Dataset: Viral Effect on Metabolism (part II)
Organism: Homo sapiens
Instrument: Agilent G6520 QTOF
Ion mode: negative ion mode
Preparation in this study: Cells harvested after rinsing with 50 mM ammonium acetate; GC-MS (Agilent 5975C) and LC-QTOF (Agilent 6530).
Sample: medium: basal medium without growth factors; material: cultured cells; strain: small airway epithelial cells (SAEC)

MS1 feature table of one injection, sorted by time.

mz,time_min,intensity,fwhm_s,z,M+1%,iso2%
237.093,29.03,1.7e3,9,-,-,-
369.101,29.03,1.5e3,28,-,-,-
178.985,29.03,1.3e3,34,-,-,-
344.996,29.04,2.1e3,18,-,-,-
397.137,29.04,1.5e3,70,-,-,-
325.183,29.04,1.3e3,61,-,-,-
276.049,29.06,1.3e3,8,-,-,-
347.088,29.06,1.2e3,39,-,-,-
237.091,29.08,1.9e3,161,-,-,-
420.249,29.09,1.2e3,14,-,-,-
263.041,29.11,2.3e3,15,-,-,-
327.015,29.16,2.3e3,34,-,-,-
208.935,29.16,2.1e3,216,-,-,-
248.052,29.19,1.8e3,41,-,-,-
287.100,29.19,1.4e3,57,-,-,-
463.289,29.19,1.4e3,24,-,-,-
352.090,29.21,1.3e3,22,-,-,-
423.097,29.24,1.2e3,33,-,-,-
194.939,29.28,2.4e3,253,-,-,-
263.102,29.28,1.5e3,36,-,-,-
269.045,29.29,1.5e3,40,-,-,-
366.051,29.29,1.3e3,34,-,-,-
195.037,29.31,1.6e3,15,-,-,-
271.082,29.41,3.6e3,151,-,-,-
254.023,29.41,1.5e3,98,-,-,-
210.921,29.43,1.3e3,24,-,-,-
194.984,29.43,1.2e3,16,-,-,-
446.272,29.44,1.3e3,26,-,-,-
254.074,29.44,1.3e3,34,-,-,-
344.991,29.46,2.1e3,33,-,-,-
417.265,29.46,1.2e3,14,-,-,-
341.030,29.51,2.0e3,63,-,-,-
248.055,29.51,1.9e3,13,-,-,-
307.014,29.53,2.1e3,46,-,-,-
269.043,29.53,1.4e3,52,-,-,-
361.191,29.53,1.3e3,121,-,-,-
287.046,29.53,1.2e3,46,-,-,-
383.124,29.54,1.4e3,10,-,-,-
196.994,29.58,1.9e3,10,-,-,-
383.120,29.59,1.5e3,11,-,-,-
402.994,29.59,1.2e3,35,-,-,-
199.170,29.63,1.8e3,384,-,-,-
474.279,29.63,1.2e3,17,-,-,-
195.039,29.64,1.5e3,16,-,-,-
235.044,29.64,1.2e3,6,-,-,-
391.242,29.68,1.3e3,27,-,-,-
530.967,29.69,1.2e3,19,-,-,-
344.989,29.71,1.9e3,6,-,-,-
286.048,29.71,1.8e3,26,-,-,-
369.097,29.71,1.4e3,25,-,-,-
261.058,29.73,1.9e3,125,-,-,-
258.921,29.73,1.9e3,102,-,-,-
311.168,29.73,1.3e3,6,-,-,-
449.288,29.76,1.4e3,16,-,-,-
248.052,29.78,1.8e3,11,-,-,-
210.925,29.78,1.3e3,41,-,-,-
365.247,29.83,1.2e3,9,-,-,-
344.996,29.84,1.9e3,6,-,-,-
276.050,29.84,1.3e3,65,-,-,-
443.092,29.84,1.3e3,5,-,-,-
480.970,29.84,1.2e3,123,-,-,-
194.986,29.86,1.1e3,18,-,-,-
352.037,29.88,2.2e3,129,-,-,-
418.253,29.88,1.3e3,8,-,-,-
188.940,29.89,1.3e3,18,-,-,-
262.075,29.91,2.1e3,67,-,-,-
449.285,29.96,1.7e3,56,-,-,-
327.016,29.99,2.4e3,96,-,-,-
459.308,30.04,1.4e3,59,-,-,-
191.019,30.06,1.4e3,11,-,-,-
391.234,30.06,1.4e3,18,-,-,-
463.290,30.08,1.4e3,38,-,-,-
210.923,30.08,1.2e3,20,-,-,-
352.090,30.09,1.3e3,51,-,-,-
277.053,30.11,1.3e3,66,-,-,-
287.101,30.11,1.2e3,28,-,-,-
195.038,30.13,1.4e3,19,-,-,-
969.002,30.13,1.2e3,65,-,-,-
156.950,30.14,1.7e3,40,-,-,-
208.937,30.14,1.6e3,8,-,-,-
419.245,30.14,1.2e3,28,-,-,-
334.146,30.16,1.6e3,13,-,-,-
461.291,30.16,1.6e3,48,-,-,-
307.010,30.18,2.4e3,6,-,-,-
377.190,30.18,1.3e3,43,-,-,-
372.111,30.19,1.2e3,49,-,-,-
269.042,30.21,1.5e3,8,-,-,-
344.991,30.23,1.9e3,43,-,-,-
286.047,30.23,1.7e3,22,-,-,-
248.051,30.26,1.6e3,17,-,-,-
134.974,30.26,1.5e3,52,-,-,-
235.043,30.28,1.5e3,12,-,-,-
263.103,30.31,1.6e3,43,-,-,-
365.255,30.34,1.2e3,8,-,-,-
591.342,30.34,1.2e3,20,-,-,-
263.043,30.36,2.7e3,106,-,-,-
345.089,30.36,2.1e3,65,-,-,-
418.249,30.36,1.5e3,45,-,-,-
235.047,30.36,1.3e3,21,-,-,-
446.277,30.38,1.2e3,7,-,-,-
307.013,30.39,2.1e3,82,-,-,-
196.999,30.39,1.8e3,6,-,-,-
388.139,30.39,1.4e3,17,-,-,-
195.038,30.39,1.3e3,14,-,-,-
263.099,30.41,1.4e3,7,-,-,-
194.984,30.44,1.4e3,35,-,-,-
287.047,30.44,1.2e3,29,-,-,-
286.048,30.46,1.9e3,244,-,-,-
418.253,30.46,1.2e3,9,-,-,-
347.089,30.48,1.2e3,16,-,-,-
188.942,30.49,1.2e3,8,-,-,-
204.913,30.49,1.2e3,6,-,-,-
195.037,30.51,1.3e3,14,-,-,-
289.119,30.51,1.2e3,8,-,-,-
196.995,30.53,1.9e3,16,-,-,-
390.251,30.53,1.5e3,63,-,-,-
449.280,30.53,1.2e3,9,-,-,-
369.101,30.54,1.6e3,66,-,-,-
434.289,30.54,1.6e3,66,-,-,-
366.153,30.54,1.3e3,38,-,-,-
286.910,30.56,1.2e3,6,-,-,-
366.054,30.58,1.6e3,111,-,-,-
435.275,30.58,1.2e3,48,-,-,-
383.121,30.59,1.4e3,64,-,-,-
430.974,30.61,2.3e3,162,-,-,-
591.333,30.61,1.2e3,23,-,-,-
263.044,30.64,1.9e3,10,-,-,-
275.219,30.64,1.5e3,108,-,-,-
263.100,30.64,1.4e3,19,-,-,-
423.096,30.64,1.3e3,40,-,-,-
271.029,30.66,2.6e3,11,-,-,-
291.104,30.66,1.9e3,13,-,-,-
191.021,30.68,1.3e3,71,-,-,-
449.284,30.69,1.2e3,53,-,-,-
391.238,30.69,1.2e3,89,-,-,-
119.137,30.69,1.2e3,53,-,-,-
365.253,30.71,1.4e3,10,-,-,-
276.050,30.73,1.3e3,33,-,-,-
230.992,30.74,3.4e3,18,-,-,-
565.328,30.74,1.2e3,26,-,-,-
145.032,30.76,1.3e3,24,-,-,-
263.104,30.78,1.4e3,9,-,-,-
347.090,30.78,1.2e3,8,-,-,-
134.976,30.78,1.2e3,16,-,-,-
287.100,30.79,1.4e3,25,-,-,-
475.298,30.79,1.3e3,98,-,-,-
443.087,30.81,1.2e3,66,-,-,-
311.170,30.83,1.4e3,22,-,-,-
235.046,30.86,1.2e3,22,-,-,-
301.073,30.86,1.2e3,17,-,-,-
417.263,30.88,1.2e3,16,-,-,-
156.952,30.89,1.3e3,13,-,-,-
196.996,30.96,2.1e3,68,-,-,-
334.143,30.96,1.7e3,109,-,-,-
344.993,30.98,1.4e3,10,-,-,-
461.294,30.99,1.4e3,22,-,-,-
183.008,31.01,1.3e3,193,-,-,-
591.334,31.01,1.1e3,20,-,-,-
230.990,31.04,3.5e3,36,-,-,-
210.922,31.06,1.4e3,41,-,-,-
311.166,31.06,1.4e3,11,-,-,-
365.251,31.06,1.2e3,8,-,-,-
344.999,31.13,1.5e3,10,-,-,-
530.966,31.13,1.2e3,222,-,-,-
447.273,31.16,1.9e3,221,-,-,-
248.052,31.16,1.9e3,15,-,-,-
276.049,31.16,1.2e3,18,-,-,-
326.022,31.18,1.3e3,71,-,-,-
263.102,31.21,1.5e3,30,-,-,-
145.035,31.21,1.2e3,36,-,-,-
195.042,31.23,1.2e3,4,-,-,-
261.125,31.24,1.3e3,28,-,-,-
459.311,31.24,1.3e3,5,-,-,-
304.169,31.24,1.2e3,65,-,-,-
263.098,31.28,1.6e3,10,-,-,-
372.110,31.28,1.5e3,77,-,-,-
235.041,31.29,1.2e3,10,-,-,-
269.044,31.31,1.7e3,100,-,-,-
263.042,31.38,2.6e3,52,-,-,-
258.922,31.38,1.6e3,91,-,-,-
311.169,31.38,1.5e3,110,-,-,-
287.100,31.38,1.4e3,17,-,-,-
291.100,31.39,2.0e3,9,-,-,-
262.075,31.39,1.8e3,36,-,-,-
344.995,31.41,1.4e3,14,-,-,-
352.089,31.43,1.5e3,56,-,-,-
369.099,31.43,1.3e3,12,-,-,-
388.132,31.43,1.2e3,9,-,-,-
286.911,31.44,1.5e3,29,-,-,-
230.991,31.46,3.6e3,20,-,-,-
156.955,31.46,1.3e3,8,-,-,-
194.984,31.46,1.1e3,18,-,-,-
176.981,31.48,1.2e3,11,-,-,-
341.029,31.49,1.8e3,135,-,-,-
344.995,31.49,1.6e3,29,-,-,-
459.306,31.49,1.3e3,30,-,-,-
423.098,31.49,1.2e3,30,-,-,-
248.056,31.56,1.8e3,18,-,-,-
194.057,31.56,1.6e3,204,-,-,-
286.102,31.61,3.2e3,314,-,-,-
